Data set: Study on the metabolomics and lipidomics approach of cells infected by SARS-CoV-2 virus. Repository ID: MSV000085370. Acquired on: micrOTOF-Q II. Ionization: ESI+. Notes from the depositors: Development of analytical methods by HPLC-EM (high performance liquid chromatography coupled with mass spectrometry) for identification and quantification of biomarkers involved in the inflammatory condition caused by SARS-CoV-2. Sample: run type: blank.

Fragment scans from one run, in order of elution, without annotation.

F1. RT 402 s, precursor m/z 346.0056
-----
96.0563 (8)
97.0723 (22)
111.0901 (30)
112.0969 (31)
114.9687 (9)
115.9765 (9)
116.9848 (14)
133.9846 (8)
150.9830 (7)
157.0052 (15)
164.9700 (9)
174.0635 (7)
258.0205 (13)
299.9868 (7)
302.0150 (100)
303.0178 (17)
305.0359 (7)
313.2097 (9)
-----

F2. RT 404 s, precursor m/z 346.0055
-----
98.0692 (13)
99.0839 (10)
111.1026 (15)
112.0948 (40)
113.0906 (7)
114.0010 (9)
127.9757 (16)
131.9649 (11)
133.9969 (7)
157.9837 (8)
258.0807 (6)
282.0363 (9)
285.0044 (8)
302.0123 (100)
303.0246 (30)
310.2804 (7)
318.1947 (6)
322.9270 (6)
-----

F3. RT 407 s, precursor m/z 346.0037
-----
94.0529 (14)
97.0696 (31)
98.0738 (9)
112.1027 (59)
113.1126 (10)
116.9888 (11)
128.9871 (10)
133.9891 (14)
145.9957 (9)
228.0261 (10)
258.0265 (22)
268.1100 (9)
275.1285 (8)
284.0361 (16)
285.0803 (10)
301.0237 (10)
302.0204 (100)
303.0229 (13)
-----

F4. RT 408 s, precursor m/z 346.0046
-----
94.0749 (16)
99.0806 (15)
111.0837 (23)
112.0979 (17)
114.9988 (14)
115.9778 (11)
134.9404 (9)
139.9929 (9)
157.8333 (8)
172.0292 (12)
198.9555 (10)
258.0226 (35)
283.2625 (6)
300.0181 (6)
302.0110 (100)
303.0311 (9)
303.2967 (12)
304.0196 (13)
-----

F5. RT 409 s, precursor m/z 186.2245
-----
100.0614 (11)
128.1357 (17)
130.1559 (100)
130.9814 (4)
178.8526 (4)
-----

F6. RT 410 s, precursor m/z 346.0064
-----
99.0903 (10)
100.9716 (10)
102.0120 (8)
102.9415 (7)
111.0899 (23)
112.0955 (50)
113.0973 (8)
116.9875 (10)
117.9834 (10)
157.0025 (9)
176.9636 (9)
216.8212 (9)
258.0232 (36)
262.0546 (8)
274.0536 (8)
287.9508 (13)
302.0207 (100)
304.8812 (8)
-----

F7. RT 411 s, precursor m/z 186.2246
-----
126.0297 (3)
128.1369 (7)
129.1395 (4)
130.1588 (100)
131.1631 (10)
-----

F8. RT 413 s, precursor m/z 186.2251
-----
128.1413 (6)
130.1563 (100)
131.1592 (12)
-----

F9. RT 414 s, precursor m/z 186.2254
-----
128.1413 (7)
130.1562 (100)
131.1598 (11)
186.2231 (21)
-----

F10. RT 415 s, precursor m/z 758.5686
-----
103.0506 (12)
125.0005 (20)
160.0562 (15)
184.0924 (18)
301.1790 (14)
301.2910 (11)
364.9318 (10)
390.0750 (11)
414.0163 (13)
417.9463 (13)
422.9211 (10)
497.3428 (10)
593.1580 (11)
594.1069 (10)
642.1896 (13)
644.9509 (10)
654.9387 (11)
758.5657 (100)
-----

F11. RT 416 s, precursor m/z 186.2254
-----
128.1405 (6)
130.1570 (100)
131.1603 (12)
186.2246 (24)
-----

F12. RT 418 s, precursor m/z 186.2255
-----
128.1405 (12)
130.1566 (100)
131.1611 (11)
-----

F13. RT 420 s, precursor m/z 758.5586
-----
120.0441 (7)
288.9966 (7)
301.0660 (7)
311.1314 (7)
315.0734 (9)
316.0258 (8)
373.1702 (7)
380.2312 (8)
453.1867 (7)
466.2379 (8)
532.9974 (7)
558.7721 (10)
602.9199 (7)
643.8352 (6)
676.0893 (7)
696.0676 (10)
702.4781 (8)
758.5654 (100)
-----

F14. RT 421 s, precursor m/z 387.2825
-----
91.0500 (12)
95.0552 (14)
97.0626 (27)
109.0671 (6)
112.0960 (11)
118.9997 (10)
231.2823 (7)
271.1941 (15)
281.9900 (12)
289.1894 (11)
302.0014 (15)
305.0218 (11)
324.0146 (11)
334.0451 (7)
338.0508 (12)
344.0390 (15)
356.8633 (9)
387.2879 (100)
-----

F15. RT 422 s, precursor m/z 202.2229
-----
100.1076 (73)
102.0104 (2)
142.1573 (100)
143.0335 (2)
143.1664 (21)
146.1505 (2)
147.1657 (5)
-----

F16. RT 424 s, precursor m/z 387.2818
-----
99.0770 (20)
109.0601 (30)
119.0814 (27)
129.0480 (17)
142.1612 (28)
264.9845 (19)
271.1967 (21)
289.9097 (16)
290.2104 (21)
303.0190 (28)
314.1595 (23)
320.9509 (31)
323.9875 (26)
343.0855 (20)
345.9731 (44)
356.0323 (17)
371.0095 (17)
387.2769 (100)
-----

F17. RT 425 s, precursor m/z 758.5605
-----
104.1189 (6)
123.0743 (6)
187.2009 (6)
280.9252 (5)
288.9005 (5)
293.0939 (5)
315.0773 (7)
371.2375 (5)
414.0501 (7)
416.1526 (6)
416.8643 (6)
433.8611 (5)
439.3323 (5)
536.9940 (7)
643.1729 (5)
660.0787 (5)
686.9594 (6)
758.5568 (100)
-----

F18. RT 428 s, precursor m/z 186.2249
-----
128.1423 (11)
130.1570 (100)
131.1556 (17)
140.0022 (2)
146.1015 (2)
186.2231 (29)
-----

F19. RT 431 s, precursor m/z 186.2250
-----
105.0667 (3)
128.1411 (12)
129.1402 (4)
130.1557 (100)
131.1594 (17)
132.1600 (3)
-----

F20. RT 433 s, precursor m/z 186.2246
-----
123.0690 (2)
128.1421 (11)
130.1553 (100)
131.1570 (13)
186.2236 (19)
-----

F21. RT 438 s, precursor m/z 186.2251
-----
99.0651 (3)
128.1384 (10)
130.1549 (100)
131.1622 (15)
186.2265 (30)
-----

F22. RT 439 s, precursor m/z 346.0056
-----
95.0450 (15)
97.0655 (54)
98.0660 (12)
101.9614 (12)
107.0439 (14)
111.1077 (15)
111.9837 (11)
112.0970 (70)
113.0947 (19)
116.9329 (14)
124.9917 (14)
131.9920 (11)
136.9603 (18)
258.0360 (24)
287.9566 (17)
302.0186 (100)
303.0355 (36)
328.2499 (12)
-----

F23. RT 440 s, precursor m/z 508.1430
-----
95.0815 (29)
106.0598 (100)
114.0359 (30)
298.1005 (20)
302.0132 (20)
307.1151 (20)
310.9146 (30)
311.1252 (21)
324.1349 (32)
335.0668 (24)
343.2297 (24)
349.2962 (20)
350.1117 (64)
351.1330 (28)
387.0609 (23)
410.9710 (21)
415.9817 (27)
439.2306 (22)
-----

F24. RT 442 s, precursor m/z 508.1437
-----
106.0616 (100)
114.0504 (27)
118.0664 (40)
174.0524 (31)
324.1407 (80)
337.0114 (30)
345.2036 (35)
345.9891 (26)
349.1089 (30)
350.1139 (45)
350.2281 (20)
367.7759 (27)
389.9680 (38)
410.1136 (28)
430.9674 (26)
438.1991 (33)
447.9622 (41)
487.9873 (24)
-----

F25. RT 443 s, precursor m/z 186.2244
-----
97.9590 (2)
115.0566 (3)
118.9408 (3)
128.1487 (3)
129.1441 (4)
130.1586 (100)
131.1588 (13)
132.9416 (5)
-----

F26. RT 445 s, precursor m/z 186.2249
-----
99.0610 (12)
117.9779 (7)
127.0885 (6)
128.1439 (6)
129.0833 (4)
129.1519 (8)
130.1544 (100)
130.9549 (2)
131.1642 (15)
135.9406 (7)
142.0155 (3)
163.1128 (5)
-----

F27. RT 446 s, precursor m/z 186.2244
-----
105.0294 (12)
125.9554 (15)
128.1395 (12)
130.1595 (100)
130.9649 (9)
131.1609 (16)
145.1005 (12)
186.2258 (52)
-----

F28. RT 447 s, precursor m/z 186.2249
-----
99.0551 (4)
117.0750 (6)
126.9718 (7)
130.1586 (100)
131.1589 (23)
186.2255 (31)
-----

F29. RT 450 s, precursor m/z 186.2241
-----
100.0605 (8)
128.1387 (16)
130.0568 (3)
130.1556 (100)
131.1540 (14)
145.0955 (4)
186.2261 (32)
-----

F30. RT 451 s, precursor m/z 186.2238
-----
97.0298 (3)
98.0401 (4)
128.1381 (6)
130.0869 (3)
130.1563 (100)
131.1611 (15)
135.0788 (5)
186.2213 (19)
-----

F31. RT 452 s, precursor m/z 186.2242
-----
97.0469 (8)
99.0566 (17)
101.0319 (6)
128.1450 (14)
130.1591 (100)
150.1213 (3)
-----

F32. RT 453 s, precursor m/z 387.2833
-----
95.0837 (65)
97.0615 (32)
100.1088 (54)
101.0553 (48)
123.0900 (53)
136.0847 (46)
253.1892 (37)
271.1927 (69)
323.9945 (100)
325.2672 (41)
333.1430 (46)
351.1637 (33)
354.2634 (37)
355.0537 (36)
356.3375 (58)
357.0176 (42)
368.3278 (34)
385.1110 (43)
-----

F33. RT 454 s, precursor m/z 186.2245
-----
99.0613 (6)
128.1564 (7)
130.1580 (100)
131.1566 (15)
186.2227 (38)
-----

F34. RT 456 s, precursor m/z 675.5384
-----
98.9782 (35)
124.9907 (33)
264.9910 (28)
282.1169 (27)
293.0921 (47)
363.2337 (27)
367.9910 (29)
405.9551 (58)
429.1994 (33)
434.0233 (25)
463.8813 (25)
465.2697 (38)
525.4466 (33)
531.5630 (25)
580.2953 (29)
605.8935 (32)
608.8731 (45)
675.5292 (100)
-----

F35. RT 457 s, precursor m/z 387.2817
-----
93.0683 (31)
97.0557 (21)
101.0621 (32)
109.0630 (100)
236.9827 (38)
261.0385 (24)
267.0268 (30)
271.2022 (27)
274.0752 (23)
315.2065 (30)
323.9974 (47)
327.2642 (26)
333.1923 (36)
343.9677 (35)
346.8698 (25)
351.2053 (35)
365.9936 (37)
367.2505 (26)
-----

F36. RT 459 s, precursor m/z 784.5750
-----
104.1206 (23)
285.1470 (16)
310.1226 (16)
315.0692 (13)
325.2518 (16)
355.0134 (12)
379.1767 (18)
404.1462 (16)
430.1353 (14)
520.4749 (13)
534.8173 (14)
555.8035 (13)
596.0172 (18)
596.2518 (14)
702.0706 (12)
750.9438 (13)
756.3110 (13)
784.5767 (100)
-----

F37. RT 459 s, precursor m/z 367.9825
-----
123.1108 (39)
126.0075 (34)
170.0654 (26)
189.1850 (35)
213.2294 (15)
263.1732 (13)
264.9911 (81)
272.0350 (19)
281.9859 (100)
303.0168 (30)
303.9738 (25)
305.1181 (18)
307.9861 (29)
313.2355 (29)
314.2103 (20)
323.0298 (21)
324.0014 (67)
324.1020 (35)
-----

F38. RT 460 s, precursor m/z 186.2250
-----
99.0584 (26)
128.1404 (15)
130.1573 (100)
130.9658 (4)
131.1577 (15)
-----

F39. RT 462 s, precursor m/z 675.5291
-----
98.9766 (36)
104.1047 (100)
124.9909 (42)
185.0766 (35)
331.0505 (38)
339.2748 (40)
340.2665 (33)
345.9981 (36)
354.9214 (38)
374.0574 (36)
413.0543 (38)
458.3385 (34)
561.9644 (36)
571.1980 (50)
610.9941 (34)
613.9055 (35)
616.9261 (35)
636.8995 (39)
-----

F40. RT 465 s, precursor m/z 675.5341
-----
105.0631 (18)
184.0863 (34)
289.9520 (12)
301.1682 (13)
315.0770 (16)
344.0091 (18)
368.0119 (15)
368.9935 (13)
387.2576 (20)
387.8264 (13)
417.1288 (22)
504.2362 (13)
509.9315 (15)
530.0283 (13)
586.9759 (15)
635.8427 (13)
645.1537 (20)
675.5278 (100)
-----

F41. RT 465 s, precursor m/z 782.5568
-----
102.0487 (12)
104.0982 (10)
109.0911 (16)
110.0708 (13)
121.0970 (12)
136.0771 (14)
184.0741 (11)
379.9864 (13)
413.2295 (11)
415.1591 (11)
524.3757 (10)
637.0557 (15)
650.4902 (11)
679.7127 (10)
691.3755 (11)
699.9397 (12)
780.6100 (10)
782.5585 (100)
-----

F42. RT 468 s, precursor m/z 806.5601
-----
101.0604 (64)
105.0703 (62)
113.1038 (56)
129.1031 (72)
314.1522 (62)
346.0013 (91)
363.1767 (58)
366.1333 (100)
518.4069 (69)
531.4058 (97)
558.7050 (55)
575.4729 (58)
679.9744 (64)
690.8605 (70)
712.9719 (62)
719.2943 (59)
773.0132 (66)
792.3428 (58)
-----

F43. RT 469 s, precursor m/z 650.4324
-----
125.0082 (13)
185.0744 (9)
282.8387 (11)
286.0257 (9)
288.9495 (9)
293.0763 (11)
339.9681 (9)
346.0154 (12)
346.0980 (11)
347.0011 (16)
381.9698 (12)
526.0972 (10)
542.0668 (9)
570.9962 (9)
571.9380 (8)
589.9431 (13)
597.0017 (8)
650.4293 (100)
-----

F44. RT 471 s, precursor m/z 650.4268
-----
106.0614 (15)
112.1109 (16)
124.9929 (14)
184.0720 (17)
310.8625 (15)
315.0514 (16)
346.0225 (37)
376.1553 (14)
433.2938 (13)
445.8711 (13)
506.4538 (14)
509.8062 (13)
510.4328 (19)
592.0638 (12)
607.0006 (13)
621.9777 (13)
648.4203 (18)
650.4307 (100)
-----

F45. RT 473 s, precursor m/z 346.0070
-----
85.0729 (10)
97.0687 (22)
99.0887 (18)
111.0891 (22)
112.1024 (29)
113.1020 (9)
115.9715 (9)
116.9766 (9)
143.9746 (9)
173.1698 (11)
258.0266 (34)
259.0146 (11)
301.0101 (12)
302.0151 (100)
303.0265 (9)
326.2601 (9)
327.2712 (10)
346.0039 (18)
-----

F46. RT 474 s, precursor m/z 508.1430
-----
106.0644 (100)
107.0744 (17)
114.0321 (19)
264.0819 (18)
294.0904 (11)
297.0810 (10)
324.1559 (13)
329.2490 (16)
350.1201 (30)
351.1148 (15)
361.0492 (14)
367.3052 (26)
368.9117 (15)
389.2521 (13)
389.9634 (10)
402.9531 (13)
406.0402 (12)
459.0209 (10)
-----

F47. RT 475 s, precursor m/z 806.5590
-----
95.0762 (31)
101.0640 (34)
114.0855 (39)
124.9950 (41)
184.0618 (36)
345.2707 (33)
355.9427 (40)
367.1451 (26)
405.9224 (34)
425.9789 (32)
508.2108 (29)
538.1907 (37)
538.4471 (40)
598.2478 (31)
601.9713 (29)
631.7778 (27)
719.4272 (28)
806.5479 (100)
-----

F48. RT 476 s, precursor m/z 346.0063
-----
97.0760 (39)
103.9556 (13)
111.0977 (23)
112.0982 (93)
114.9702 (14)
116.9854 (13)
126.0065 (15)
131.0076 (16)
160.0078 (13)
258.0373 (39)
265.1472 (20)
285.2375 (17)
290.2240 (19)
300.0217 (15)
302.0219 (100)
303.0061 (19)
316.0094 (20)
346.0039 (26)
-----

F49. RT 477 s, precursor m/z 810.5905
-----
111.0383 (77)
120.0733 (43)
124.9923 (100)
136.0722 (62)
280.2772 (60)
372.0480 (58)
383.2472 (43)
396.0879 (67)
421.9695 (47)
459.2287 (53)
483.0708 (47)
484.2086 (65)
577.4949 (45)
638.9642 (52)
714.9711 (62)
782.5201 (47)
796.5506 (62)
797.5532 (52)
-----

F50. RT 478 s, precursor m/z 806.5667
-----
98.9873 (34)
102.0495 (35)
124.9958 (43)
184.0988 (46)
347.9295 (35)
393.2909 (37)
430.1294 (36)
473.1938 (37)
522.2006 (35)
523.0405 (36)
549.4852 (46)
567.2824 (36)
593.5400 (44)
692.0594 (38)
730.9427 (35)
741.4301 (38)
772.8744 (40)
806.5757 (100)
-----

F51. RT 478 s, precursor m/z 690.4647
-----
104.0996 (9)
120.0748 (9)
124.9966 (17)
315.0764 (7)
319.0152 (8)
327.9779 (8)
342.3302 (8)
345.9922 (9)
383.2426 (12)
441.3207 (8)
451.9888 (8)
458.1681 (7)
462.2498 (8)
468.0146 (8)
498.2746 (8)
530.2737 (8)
549.4366 (7)
690.4671 (100)
-----

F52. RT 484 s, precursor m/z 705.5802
-----
102.0518 (10)
104.1015 (11)
130.1617 (13)
223.9067 (11)
347.0084 (13)
358.1732 (10)
413.2413 (13)
522.5181 (11)
546.1320 (11)
562.5155 (9)
566.9896 (10)
592.2919 (13)
603.0412 (9)
604.0083 (9)
647.0297 (48)
690.9697 (12)
703.5665 (22)
705.5840 (100)
-----

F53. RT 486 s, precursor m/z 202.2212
-----
78.8078 (20)
98.7501 (10)
100.1115 (100)
100.1985 (13)
106.7143 (14)
132.9550 (67)
141.7109 (7)
142.1698 (63)
-----

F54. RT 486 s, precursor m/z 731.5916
-----
113.1144 (18)
124.9969 (15)
184.0709 (29)
289.9915 (16)
338.7086 (19)
346.0222 (14)
389.0927 (13)
428.0943 (13)
452.9955 (16)
459.2311 (14)
471.9601 (13)
576.4921 (13)
629.3426 (18)
687.7884 (13)
687.9971 (13)
729.3603 (16)
729.5859 (16)
731.5984 (100)
-----

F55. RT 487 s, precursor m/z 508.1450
-----
95.0714 (20)
106.0625 (100)
114.0588 (19)
118.0562 (11)
142.0291 (12)
280.1682 (12)
292.0847 (11)
312.8911 (13)
329.0817 (11)
337.0780 (13)
350.1086 (32)
351.0950 (26)
352.0244 (14)
354.9765 (15)
355.1597 (16)
355.9062 (18)
384.9338 (10)
408.7472 (16)
-----

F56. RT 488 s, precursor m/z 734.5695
-----
104.1261 (6)
105.1188 (6)
113.0738 (6)
184.0682 (8)
304.0775 (5)
337.1579 (5)
351.0274 (5)
390.9631 (9)
463.9352 (6)
496.3255 (8)
572.9761 (5)
573.9606 (5)
584.9935 (6)
585.9711 (5)
668.4135 (5)
731.6119 (10)
732.5555 (45)
734.5637 (100)
-----

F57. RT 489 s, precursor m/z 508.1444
-----
104.0447 (26)
106.0618 (100)
107.1098 (39)
114.0408 (36)
122.0737 (26)
130.0849 (38)
255.0575 (35)
292.1119 (46)
324.1329 (58)
333.0750 (38)
338.0534 (32)
350.1158 (29)
367.2743 (39)
376.1944 (29)
429.0711 (28)
460.8031 (41)
461.9032 (30)
506.3361 (36)
-----

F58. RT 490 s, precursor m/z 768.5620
-----
123.1110 (17)
124.9969 (15)
161.1266 (11)
184.1233 (10)
475.9223 (10)
495.4274 (10)
497.3381 (11)
546.2465 (10)
575.1921 (11)
625.5051 (14)
627.5356 (100)
628.5393 (75)
629.5231 (13)
631.5713 (10)
650.1810 (10)
758.5779 (28)
759.6080 (10)
768.5712 (90)
-----

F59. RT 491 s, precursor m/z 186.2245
-----
128.1391 (12)
130.0822 (2)
130.1560 (100)
131.1647 (6)
159.1821 (2)
186.2261 (21)
-----

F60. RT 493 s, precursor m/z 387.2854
-----
97.0574 (39)
105.0619 (32)
109.0587 (55)
110.0691 (37)
114.0932 (40)
271.1988 (100)
272.2022 (37)
275.1873 (33)
280.8275 (27)
303.0843 (27)
337.0233 (57)
345.9950 (51)
346.0857 (35)
350.2010 (39)
352.1808 (35)
368.3076 (42)
369.1281 (47)
385.2583 (44)
-----

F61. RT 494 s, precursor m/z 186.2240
-----
70.9154 (6)
79.0077 (11)
128.1488 (31)
130.1567 (100)
156.0193 (5)
186.2204 (34)
-----

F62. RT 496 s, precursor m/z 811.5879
-----
104.0988 (88)
219.8255 (57)
264.2651 (76)
297.0020 (88)
310.0911 (76)
366.0027 (76)
442.3979 (64)
519.6791 (90)
610.2183 (71)
623.3308 (71)
627.2861 (71)
636.2789 (59)
673.5330 (79)
694.2292 (69)
714.0153 (100)
731.4399 (98)
744.9309 (71)
780.5353 (79)
-----

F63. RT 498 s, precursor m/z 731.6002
-----
98.9748 (6)
112.1045 (6)
124.9989 (11)
133.0796 (5)
181.0654 (5)
185.0793 (5)
324.8037 (7)
345.9741 (6)
353.2124 (5)
442.8210 (7)
458.9127 (5)
709.0674 (6)
714.0785 (6)
715.2441 (6)
717.5253 (5)
728.5162 (5)
729.5926 (7)
731.5951 (100)
-----

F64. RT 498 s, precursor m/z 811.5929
-----
184.0656 (69)
184.1443 (78)
354.2615 (47)
389.9707 (66)
415.2384 (63)
419.2594 (80)
447.8970 (51)
478.2993 (49)
484.1479 (53)
502.3286 (41)
544.3123 (41)
552.2274 (71)
575.5131 (42)
617.3386 (51)
712.6814 (41)
742.7356 (100)
776.1406 (51)
791.4630 (41)
-----

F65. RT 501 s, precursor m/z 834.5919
-----
98.9958 (39)
124.9970 (100)
311.2540 (40)
355.1736 (45)
365.9910 (64)
466.1844 (49)
555.3915 (41)
566.8995 (41)
575.5189 (79)
576.4968 (67)
608.0181 (49)
621.7704 (41)
630.6207 (42)
636.0219 (38)
774.2427 (38)
777.7827 (38)
795.0010 (39)
834.5839 (64)
-----

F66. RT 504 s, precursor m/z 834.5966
-----
98.9992 (33)
107.0811 (32)
109.0965 (35)
151.8235 (23)
283.2479 (23)
335.0820 (23)
355.0870 (21)
377.1649 (26)
429.2621 (27)
478.8530 (27)
524.4079 (24)
575.4938 (100)
575.6376 (22)
576.5023 (45)
649.0016 (29)
777.2941 (34)
780.5831 (22)
817.5270 (26)
-----

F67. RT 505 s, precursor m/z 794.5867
-----
125.0946 (17)
184.0629 (24)
273.9666 (15)
372.2033 (12)
418.1877 (12)
464.1233 (16)
481.4979 (22)
518.3826 (16)
577.5034 (13)
623.4899 (12)
653.5624 (35)
653.7899 (12)
654.5621 (22)
688.2961 (14)
698.4997 (16)
737.4681 (29)
738.4072 (15)
794.5961 (100)
-----

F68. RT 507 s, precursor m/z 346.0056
-----
111.0837 (7)
112.0941 (38)
113.0986 (9)
113.9847 (11)
125.1166 (13)
139.9924 (11)
150.0126 (8)
281.2383 (8)
286.1217 (10)
289.2008 (8)
291.1722 (8)
301.0199 (11)
301.2994 (12)
302.0166 (100)
309.2345 (7)
326.2576 (13)
327.2528 (8)
346.0080 (9)
-----

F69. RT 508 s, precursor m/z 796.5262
-----
104.0887 (81)
105.8885 (89)
366.1767 (100)
372.0457 (78)
397.0589 (63)
432.0794 (75)
444.8019 (47)
540.5143 (47)
551.4653 (50)
574.8203 (55)
595.9554 (47)
655.5637 (50)
679.4988 (91)
718.9949 (50)
737.4181 (47)
739.4953 (81)
781.4990 (64)
790.5909 (47)
-----

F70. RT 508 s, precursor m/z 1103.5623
-----
184.0741 (25)
483.1476 (22)
529.0724 (91)
530.0510 (22)
597.4789 (30)
690.4451 (14)
698.5412 (15)
742.2714 (15)
758.5611 (100)
759.5490 (46)
760.6012 (35)
780.5406 (94)
781.5289 (47)
782.5672 (27)
800.5421 (23)
804.5715 (25)
847.3698 (15)
1103.5654 (44)
-----

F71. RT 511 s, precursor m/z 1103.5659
-----
529.0638 (12)
530.0806 (11)
575.5111 (13)
576.5135 (13)
597.4932 (19)
598.4831 (16)
721.4702 (27)
722.4501 (13)
758.5722 (50)
759.5566 (21)
760.5649 (19)
761.5724 (17)
780.5520 (100)
781.5638 (28)
782.5576 (54)
783.5700 (21)
796.5242 (12)
1103.5735 (55)
-----

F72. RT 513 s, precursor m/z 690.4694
-----
104.1232 (2)
124.9963 (16)
177.0088 (2)
184.0841 (4)
346.0044 (2)
367.9772 (2)
397.1323 (2)
449.9400 (2)
554.0958 (2)
578.1695 (2)
603.0321 (2)
612.4304 (3)
628.1447 (2)
642.4346 (2)
674.4251 (2)
686.3545 (2)
688.4471 (5)
690.4626 (100)
-----

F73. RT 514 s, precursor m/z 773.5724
-----
104.0972 (61)
125.0931 (73)
185.0702 (68)
264.1064 (89)
329.2411 (52)
365.7040 (56)
373.1127 (52)
384.0062 (69)
390.0125 (69)
507.2560 (53)
524.3647 (63)
545.3719 (65)
610.9836 (56)
618.4450 (56)
639.2913 (56)
666.2675 (55)
719.9434 (61)
757.5400 (100)
-----

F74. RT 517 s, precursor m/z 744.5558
-----
104.1073 (5)
105.0646 (5)
109.0919 (4)
310.3078 (6)
443.9524 (4)
462.0207 (3)
482.3236 (4)
543.3608 (3)
601.5156 (4)
602.4859 (3)
603.5325 (100)
604.5376 (53)
605.5531 (28)
605.7531 (6)
606.5558 (5)
741.5202 (4)
742.5240 (21)
744.5579 (41)
-----
